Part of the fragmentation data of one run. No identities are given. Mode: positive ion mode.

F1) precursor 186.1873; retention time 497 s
# Ion m/z,Abund
131.0480,0.13
140.9887,0.07
167.0708,0.09
167.1090,0.11
186.1890,1.00

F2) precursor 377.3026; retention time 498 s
# Ion m/z,Abund
85.0892,0.07
109.0681,0.04
217.0341,0.04
259.1751,0.07
269.1078,0.05
305.2543,0.03
338.1038,0.07
341.1995,0.05
370.2090,0.06
374.0828,0.04
375.2060,0.04
375.2876,0.24
375.3350,0.24
377.3027,1.00

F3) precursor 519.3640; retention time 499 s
# Ion m/z,Abund
112.0316,0.06
119.0873,0.05
150.0579,0.05
189.1132,0.05
189.1364,0.06
239.0895,0.06
276.1911,0.05
279.1672,0.05
295.2268,0.05
323.2835,0.05
373.2661,0.05
503.2923,0.05
517.3812,0.18
519.3646,1.00

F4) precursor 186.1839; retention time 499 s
# Ion m/z,Abund
105.0737,0.18
186.1864,1.00

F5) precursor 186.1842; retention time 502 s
# Ion m/z,Abund
82.0717,0.08
97.0301,0.08
116.1101,0.05
117.1075,0.08
123.0843,0.12
186.1844,1.00

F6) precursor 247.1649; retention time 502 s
# Ion m/z,Abund
124.0790,1.00
125.0802,0.34
128.8629,0.28
145.0646,0.20
148.0887,0.54
168.0457,0.36
206.1367,0.66
230.1488,0.56
245.1500,0.50

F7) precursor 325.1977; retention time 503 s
# Ion m/z,Abund
127.1465,0.13
129.0893,0.15
139.0990,0.13
155.0268,0.25
182.1584,0.17
191.1431,0.16
200.1468,0.15
223.1363,0.16
251.2347,0.15
263.2209,0.13
307.1784,0.15
323.2292,0.18
323.2626,0.21
325.1951,1.00

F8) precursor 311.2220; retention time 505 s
# Ion m/z,Abund
83.0811,0.23
113.1402,0.24
134.0911,0.19
159.1089,0.20
160.1230,0.22
163.1000,0.20
177.1268,0.30
187.1324,0.17
249.1794,0.21
275.1674,0.41
275.2013,0.45
291.1868,0.20
293.2061,1.00
295.2153,0.17

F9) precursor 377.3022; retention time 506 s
# Ion m/z,Abund
86.1042,0.12
105.0740,0.08
141.1193,0.12
179.1008,0.08
239.1118,0.09
259.1488,0.08
305.1808,0.05
315.2267,0.06
337.2901,0.04
375.1878,0.08
375.2815,0.24
377.3044,1.00

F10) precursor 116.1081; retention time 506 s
# Ion m/z,Abund
116.0506,0.09
116.0885,0.40
116.1080,1.00

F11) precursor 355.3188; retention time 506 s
# Ion m/z,Abund
165.1508,0.37
169.1430,0.68
173.1389,0.50
207.1710,0.35
221.2574,0.39
245.2293,0.55
253.2504,0.34
263.2383,1.00
264.2396,0.48
299.2509,0.50
308.3122,0.36
337.3089,0.40
338.2209,0.38
353.3092,0.42

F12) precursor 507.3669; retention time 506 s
# Ion m/z,Abund
95.0883,0.27
170.1043,0.23
171.0926,0.27
207.1753,0.30
213.1477,0.27
227.1292,0.42
229.1419,1.00
278.2221,0.26
295.2332,0.31
323.3038,0.50
335.2542,0.23
493.3885,0.29
504.4004,0.26
505.3678,0.35

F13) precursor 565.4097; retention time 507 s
# Ion m/z,Abund
161.0975,0.06
179.1064,0.06
251.1323,0.05
253.2296,0.05
265.1458,0.05
283.1537,1.00
284.1521,0.14
285.1678,0.07
323.2932,0.88
324.2472,0.06
324.2905,0.17
325.2937,0.06
331.1815,0.05
562.4148,0.11

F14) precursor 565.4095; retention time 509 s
# Ion m/z,Abund
97.0991,0.08
137.0995,0.08
163.1304,0.08
192.1378,0.09
229.1484,0.08
283.1541,1.00
284.1307,0.09
284.1572,0.11
323.2912,0.41
530.4061,0.08
562.3976,0.12
562.4387,0.15
563.4017,0.10
563.4907,0.08

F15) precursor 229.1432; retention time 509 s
# Ion m/z,Abund
109.1066,0.20
125.0843,0.21
149.0463,0.15
171.0935,0.21
175.0994,0.18
193.1292,0.11
210.1424,0.18
210.1884,0.22
211.1001,0.23
213.1224,0.18
229.1396,1.00

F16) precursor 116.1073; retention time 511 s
# Ion m/z,Abund
115.0295,0.11
116.0712,0.10
116.1060,1.00

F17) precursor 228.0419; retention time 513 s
# Ion m/z,Abund
127.1137,0.18
149.0605,0.15
153.0430,0.18
173.1225,0.17
204.9454,0.10
211.1374,0.26
212.2325,0.12
228.0447,1.00

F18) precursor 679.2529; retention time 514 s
# Ion m/z,Abund
186.1286,0.03
273.2576,0.03
310.2428,0.03
337.1042,0.43
338.1077,0.12
365.0566,0.05
365.1330,1.00
366.1372,0.17
367.1494,0.04
471.2306,0.03
551.3345,0.04
676.5178,0.04
677.4213,0.04
677.5128,0.04

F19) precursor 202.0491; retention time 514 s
# Ion m/z,Abund
114.0347,0.11
134.1359,0.05
159.0890,0.13
173.1231,0.11
184.1708,0.23
185.0997,0.15
202.0512,1.00

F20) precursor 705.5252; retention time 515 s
# Ion m/z,Abund
168.1342,0.16
184.0618,0.16
251.1272,0.23
263.1599,0.40
266.2144,0.22
277.1842,0.21
309.2252,0.21
338.2349,0.18
351.2158,0.18
365.1339,1.00
366.1480,0.21
375.2857,0.31
702.4881,0.17
703.5129,0.18

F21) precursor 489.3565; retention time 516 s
# Ion m/z,Abund
90.0540,0.13
176.1492,0.13
251.1610,0.19
269.2248,0.14
300.2335,0.12
304.1587,0.16
318.2254,0.16
335.2945,0.12
336.2984,0.14
375.2651,0.20
446.3465,0.13
473.4232,0.15
487.3424,0.13
489.3545,1.00

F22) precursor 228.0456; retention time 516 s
# Ion m/z,Abund
128.1058,0.18
156.1371,0.14
169.1193,0.18
173.0695,0.11
192.1822,0.12
201.1879,0.17
209.1608,0.28
211.1004,0.11
228.0462,1.00

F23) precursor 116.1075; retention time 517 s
# Ion m/z,Abund
116.0764,0.14
116.1078,1.00
116.1400,0.04
116.1832,0.04

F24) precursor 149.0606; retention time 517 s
# Ion m/z,Abund
105.0210,0.11
149.0607,1.00

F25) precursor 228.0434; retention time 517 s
# Ion m/z,Abund
95.0349,0.29
97.0200,0.68
99.0732,0.79
111.0453,0.77
119.0859,1.00
122.0976,0.51
127.1203,0.96
149.0617,0.75
153.0949,0.78
173.1155,0.70
200.2071,0.45
209.0896,0.88
210.1913,0.62

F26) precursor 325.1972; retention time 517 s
# Ion m/z,Abund
125.1009,0.12
139.1069,0.17
141.1373,0.17
155.9311,0.13
174.0956,0.12
209.1476,0.11
211.1550,0.11
233.1900,0.14
237.2547,0.15
269.1851,0.15
278.2175,0.12
323.1893,0.13
323.2434,0.13
325.1967,1.00

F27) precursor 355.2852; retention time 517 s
# Ion m/z,Abund
135.1128,0.18
142.1607,0.17
157.1013,0.21
170.1820,0.16
171.1024,0.13
227.1630,0.13
231.1496,0.13
233.2127,0.18
262.2228,0.15
263.2425,0.16
338.2777,0.14
353.2414,0.12
353.3436,0.12
355.2831,1.00

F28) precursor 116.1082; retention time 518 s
# Ion m/z,Abund
88.0759,0.11
116.1080,1.00

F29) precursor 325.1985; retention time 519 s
# Ion m/z,Abund
101.0242,0.07
137.0892,0.08
149.1365,0.14
175.0853,0.11
209.1151,0.10
238.1897,0.08
239.1328,0.06
241.1998,0.08
278.2191,0.07
291.2027,0.06
323.1143,0.07
323.1750,0.09
323.2889,0.16
325.1956,1.00

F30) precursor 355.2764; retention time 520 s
# Ion m/z,Abund
148.0663,0.58
173.1146,0.42
173.1561,0.45
208.0507,0.42
222.0573,0.64
233.2333,0.42
279.2365,1.00
284.2833,0.60
313.3159,0.54
337.2784,0.76
353.0704,0.54
353.2003,0.64
353.3190,0.60
353.3405,0.59

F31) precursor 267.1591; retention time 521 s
# Ion m/z,Abund
195.1076,0.11
224.1344,0.10
235.0991,0.06
249.1035,0.05
249.1468,0.09
265.2496,0.03
267.1557,1.00

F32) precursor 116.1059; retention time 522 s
# Ion m/z,Abund
88.0801,0.12
116.1063,1.00

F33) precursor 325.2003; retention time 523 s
# Ion m/z,Abund
147.0833,0.44
207.1414,0.65
248.2403,0.41
257.1078,0.91
259.1997,0.59
268.1292,0.82
279.2324,0.62
279.2779,0.43
305.2488,0.43
307.1263,0.51
323.1417,0.65
323.1867,1.00
323.2244,0.57
323.2778,0.68

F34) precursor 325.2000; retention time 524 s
# Ion m/z,Abund
149.0536,0.13
149.0910,0.20
153.0054,0.13
153.0886,0.11
167.1122,0.21
195.1646,0.12
197.1806,0.16
205.0848,0.14
257.2607,0.10
275.2643,0.19
291.1694,0.15
307.1405,0.12
323.2966,0.43
325.1986,1.00

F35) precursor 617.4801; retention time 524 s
# Ion m/z,Abund
245.1553,0.09
257.1856,0.08
265.1449,0.11
286.1533,0.11
319.2318,0.16
323.3000,0.15
333.1935,0.15
335.2365,0.17
336.2368,0.11
365.1382,0.11
614.2908,0.10
614.4479,0.14
615.4682,0.63
617.4736,1.00

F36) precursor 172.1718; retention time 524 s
# Ion m/z,Abund
109.0948,0.07
125.0645,0.08
155.0802,0.13
172.1734,1.00

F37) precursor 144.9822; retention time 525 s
# Ion m/z,Abund
121.9653,0.38
123.9473,0.11
128.1050,0.12
144.9792,1.00

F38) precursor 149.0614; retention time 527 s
# Ion m/z,Abund
105.0246,0.18
149.0576,1.00

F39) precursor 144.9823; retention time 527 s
# Ion m/z,Abund
105.9425,0.14
121.9643,0.40
144.9803,1.00

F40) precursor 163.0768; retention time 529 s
# Ion m/z,Abund
105.0348,0.34
105.0706,0.47
163.0796,1.00

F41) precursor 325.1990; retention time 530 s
# Ion m/z,Abund
125.0872,0.08
136.9855,0.10
174.1196,0.14
191.1198,0.10
193.1123,0.08
266.0872,0.06
277.1827,0.08
287.2249,0.06
306.2061,0.06
306.2675,0.07
306.3132,0.06
323.1909,0.21
323.2476,0.09
325.1997,1.00

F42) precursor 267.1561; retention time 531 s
# Ion m/z,Abund
161.1800,0.03
173.0976,0.07
185.1037,0.08
249.1425,0.12
249.2324,0.05
252.2022,0.06
267.1555,1.00

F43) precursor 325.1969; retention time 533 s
# Ion m/z,Abund
91.0492,0.09
106.1143,0.03
127.0809,0.09
159.0772,0.14
192.1388,0.09
193.0643,0.08
250.1967,0.10
263.1273,0.08
265.0832,0.12
293.2084,0.11
306.1953,0.06
323.2961,0.11
325.1973,1.00

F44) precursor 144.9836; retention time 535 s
# Ion m/z,Abund
121.9318,0.10
121.9679,1.00
144.9864,0.64

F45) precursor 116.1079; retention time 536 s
# Ion m/z,Abund
115.0509,0.05
115.0911,0.15
116.0859,0.33
116.1055,1.00

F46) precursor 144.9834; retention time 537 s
# Ion m/z,Abund
102.0928,0.12
103.9479,0.07
121.9649,0.51
144.9804,1.00

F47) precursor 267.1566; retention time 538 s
# Ion m/z,Abund
93.0678,0.14
165.0576,0.09
197.1618,0.14
230.2241,0.04
249.1384,0.11
251.1698,0.09
265.1476,0.08
267.1545,1.00

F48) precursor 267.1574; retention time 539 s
# Ion m/z,Abund
149.0392,0.16
191.1350,0.08
249.1376,0.03
249.2087,0.12
267.1555,1.00

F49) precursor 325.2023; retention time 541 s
# Ion m/z,Abund
140.1402,1.00
153.1305,0.75
155.1155,0.83
247.2345,0.56
259.1702,0.82
265.2567,0.93
267.1327,0.94
279.2247,0.82
283.2537,0.82
305.2287,0.72
306.2107,0.72
309.1961,0.42
323.1542,0.48
323.2990,0.63

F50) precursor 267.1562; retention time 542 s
# Ion m/z,Abund
141.1160,0.15
267.1564,1.00

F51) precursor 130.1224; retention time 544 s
# Ion m/z,Abund
86.0576,0.14
121.9658,0.10
130.1185,1.00

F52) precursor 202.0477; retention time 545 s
# Ion m/z,Abund
87.0435,0.08
95.0799,0.09
184.1703,0.08
202.0502,1.00

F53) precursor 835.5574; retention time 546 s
# Ion m/z,Abund
117.0670,0.03
157.1239,0.03
186.1162,0.03
195.0866,0.03
245.9429,0.03
310.2236,0.03
360.1404,0.03
436.2437,0.03
447.2945,0.03
564.3098,0.03
709.4233,0.08
807.9745,0.03
832.6132,0.03
835.5498,1.00

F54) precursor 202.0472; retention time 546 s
# Ion m/z,Abund
173.1194,0.10
184.1304,0.10
184.1708,0.10
192.8549,0.04
202.0498,1.00

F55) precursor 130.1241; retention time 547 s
# Ion m/z,Abund
129.1116,0.13
130.0822,0.07
130.1249,1.00
130.2518,0.03

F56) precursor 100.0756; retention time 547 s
# Ion m/z,Abund
100.0446,0.18
100.0757,1.00

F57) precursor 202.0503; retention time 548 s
# Ion m/z,Abund
201.0779,0.16
201.2064,0.13
201.9958,0.14
202.0509,1.00

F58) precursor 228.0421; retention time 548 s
# Ion m/z,Abund
130.0905,0.08
169.1209,0.11
209.1567,0.10
211.0574,0.07
211.0928,0.09
228.0419,1.00

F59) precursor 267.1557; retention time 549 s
# Ion m/z,Abund
150.9654,0.03
162.0762,0.08
171.1170,0.09
205.1983,0.09
206.1463,0.10
248.1164,0.07
249.1579,0.05
249.1879,0.09
249.9605,0.02
252.1977,0.12
267.1536,1.00

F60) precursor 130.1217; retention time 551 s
# Ion m/z,Abund
113.0608,0.11
130.1243,1.00

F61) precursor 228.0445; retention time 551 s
# Ion m/z,Abund
128.1152,0.10
149.0544,0.07
169.0996,0.11
173.1326,0.11
181.1829,0.12
191.1387,0.09
192.1371,0.07
193.9625,0.03
202.0675,0.08
209.0878,0.07
210.1853,0.12
228.0447,1.00

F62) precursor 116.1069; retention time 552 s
# Ion m/z,Abund
115.7507,0.09
116.0781,0.18
116.1061,1.00

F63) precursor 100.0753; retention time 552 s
# Ion m/z,Abund
100.0741,1.00
100.3356,0.04

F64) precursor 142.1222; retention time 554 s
# Ion m/z,Abund
86.0588,0.15
98.0661,0.14
99.0909,0.22
107.0886,0.11
142.1253,1.00

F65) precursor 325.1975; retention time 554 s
# Ion m/z,Abund
141.1099,0.10
211.1664,0.09
213.0322,0.08
232.8480,0.04
235.1249,0.11
251.0513,0.07
263.1950,0.10
280.2336,0.09
282.1714,0.09
323.1415,0.07
323.1686,0.12
323.1981,0.11
323.2827,0.08
325.1994,1.00

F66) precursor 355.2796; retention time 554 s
# Ion m/z,Abund
147.1090,0.08
162.0478,0.10
163.0987,0.08
168.1085,0.07
169.1189,0.05
170.1560,0.06
222.0260,0.06
257.2439,0.04
268.1459,0.06
275.1960,0.05
303.1739,0.07
336.1806,0.06
353.2029,0.06
355.2789,1.00

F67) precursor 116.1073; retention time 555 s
# Ion m/z,Abund
115.0977,0.12
116.0798,0.25
116.1068,1.00

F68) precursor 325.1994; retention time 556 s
# Ion m/z,Abund
143.0768,0.10
165.0915,0.11
211.1029,0.07
212.0736,0.12
213.0565,0.07
261.8831,0.03
287.2134,0.06
308.1645,0.08
308.3425,0.07
323.1980,0.09
323.2838,0.11
325.1991,1.00

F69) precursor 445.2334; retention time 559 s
# Ion m/z,Abund
177.2204,0.46
182.1358,0.43
205.0629,0.43
234.0749,0.31
237.0934,0.41
243.1085,0.33
259.0388,0.92
315.0873,0.40
371.1634,0.46
390.1776,0.32
425.2559,0.32
443.2728,0.38
443.3360,1.00
443.3910,0.38

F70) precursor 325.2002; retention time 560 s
# Ion m/z,Abund
99.9443,0.08
137.0642,0.20
163.0904,0.15
182.1015,0.23
195.1408,0.15
201.1094,0.13
213.8771,0.13
217.1233,0.18
287.0887,0.16
303.2144,0.09
309.2086,0.20
323.1340,0.31
323.2018,0.16
325.1994,1.00

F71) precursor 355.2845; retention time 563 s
# Ion m/z,Abund
123.1124,0.51
149.0249,0.86
151.8443,0.15
167.0702,0.76
173.0798,0.92
173.9298,0.21
222.0194,1.00
222.0495,0.48
225.1859,0.82
279.2289,0.52
303.2260,0.59
353.2496,0.75

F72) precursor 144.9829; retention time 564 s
# Ion m/z,Abund
121.9648,1.00
123.9498,0.12
123.9713,0.14
124.9746,0.15
138.8709,0.05
144.9813,0.57

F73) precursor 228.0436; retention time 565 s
# Ion m/z,Abund
99.0829,0.11
127.0598,0.11
151.1126,0.07
153.0594,0.09
168.0926,0.07
191.1089,0.08
208.0359,0.08
209.1392,0.05
228.0442,1.00

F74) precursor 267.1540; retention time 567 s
# Ion m/z,Abund
107.0890,0.12
249.1155,0.12
267.1571,1.00

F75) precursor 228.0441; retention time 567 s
# Ion m/z,Abund
136.0355,0.23
149.0384,0.06
149.1304,0.20
153.0899,0.22
193.0630,0.14
211.0939,0.31
228.0406,1.00

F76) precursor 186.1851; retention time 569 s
# Ion m/z,Abund
159.1501,0.05
186.1836,1.00

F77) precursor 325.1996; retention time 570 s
# Ion m/z,Abund
183.1711,0.11
263.1968,0.03
269.1245,0.19
277.2094,0.10
306.1977,0.11
307.1562,0.23
307.1933,0.18
307.2652,0.17
322.6714,0.13
323.1620,0.20
323.1861,0.15
323.2987,0.31
325.1993,1.00

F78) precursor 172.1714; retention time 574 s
# Ion m/z,Abund
170.1159,0.19
172.1692,1.00

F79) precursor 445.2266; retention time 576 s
# Ion m/z,Abund
179.0638,0.51
183.1904,0.32
233.0848,0.68
293.1579,0.38
313.7514,0.22
314.8854,0.19
315.0800,0.81
333.1017,0.27
343.1245,0.35
343.1694,0.71
345.1637,0.38
389.1789,1.00
415.2186,0.42
443.3391,0.62

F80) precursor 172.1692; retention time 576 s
# Ion m/z,Abund
130.0657,1.00

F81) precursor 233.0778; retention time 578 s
# Ion m/z,Abund
121.1027,0.03
188.0954,0.05
201.1195,0.03
233.0794,1.00

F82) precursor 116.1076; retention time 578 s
# Ion m/z,Abund
92.9485,0.13
116.1071,1.00

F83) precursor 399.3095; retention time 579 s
# Ion m/z,Abund
161.1194,0.07
185.1586,0.12
209.1265,0.12
337.1158,0.07
342.1770,0.11
357.1615,0.08
397.1422,0.09
397.2997,0.13
399.3077,1.00

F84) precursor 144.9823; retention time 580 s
# Ion m/z,Abund
98.0924,0.12
117.9805,0.11
121.9417,0.13
121.9658,1.00
133.9701,0.15
144.9785,0.51

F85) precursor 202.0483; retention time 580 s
# Ion m/z,Abund
184.1516,0.22
200.0799,0.11
202.0475,1.00

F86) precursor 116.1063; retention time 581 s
# Ion m/z,Abund
115.0852,0.13
116.0902,0.48
116.1099,1.00

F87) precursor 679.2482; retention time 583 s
# Ion m/z,Abund
265.1562,0.02
337.1004,0.48
338.1078,0.09
351.2226,0.02
365.0424,0.03
365.1338,1.00
366.1378,0.22
367.1128,0.03
367.1535,0.05
535.4146,0.02

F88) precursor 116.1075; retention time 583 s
# Ion m/z,Abund
115.0751,0.15
116.0836,0.27
116.1088,1.00

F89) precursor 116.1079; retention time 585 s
# Ion m/z,Abund
115.0872,0.12
115.9650,0.12
116.0908,0.25
116.1071,1.00

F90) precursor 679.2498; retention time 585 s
# Ion m/z,Abund
243.1029,0.03
254.1416,0.02
324.2984,0.03
332.1849,0.02
337.0309,0.03
337.1010,0.48
338.1114,0.09
349.2044,0.02
365.0435,0.06
365.1342,1.00
366.0760,0.05
366.1380,0.24
367.1493,0.07
375.7158,0.03

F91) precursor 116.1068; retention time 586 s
# Ion m/z,Abund
75.9272,0.12
116.1056,1.00

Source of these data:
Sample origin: Homo sapiens
MS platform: maXis
Study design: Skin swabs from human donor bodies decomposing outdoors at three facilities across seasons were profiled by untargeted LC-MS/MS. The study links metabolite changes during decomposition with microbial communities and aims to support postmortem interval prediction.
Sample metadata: extract: 80% methanol; material: skin swab; clinical group: deceased; treatment: decomposition of donor body outdoors; method: reverse phase C18, positive ESI, maXis II
Title: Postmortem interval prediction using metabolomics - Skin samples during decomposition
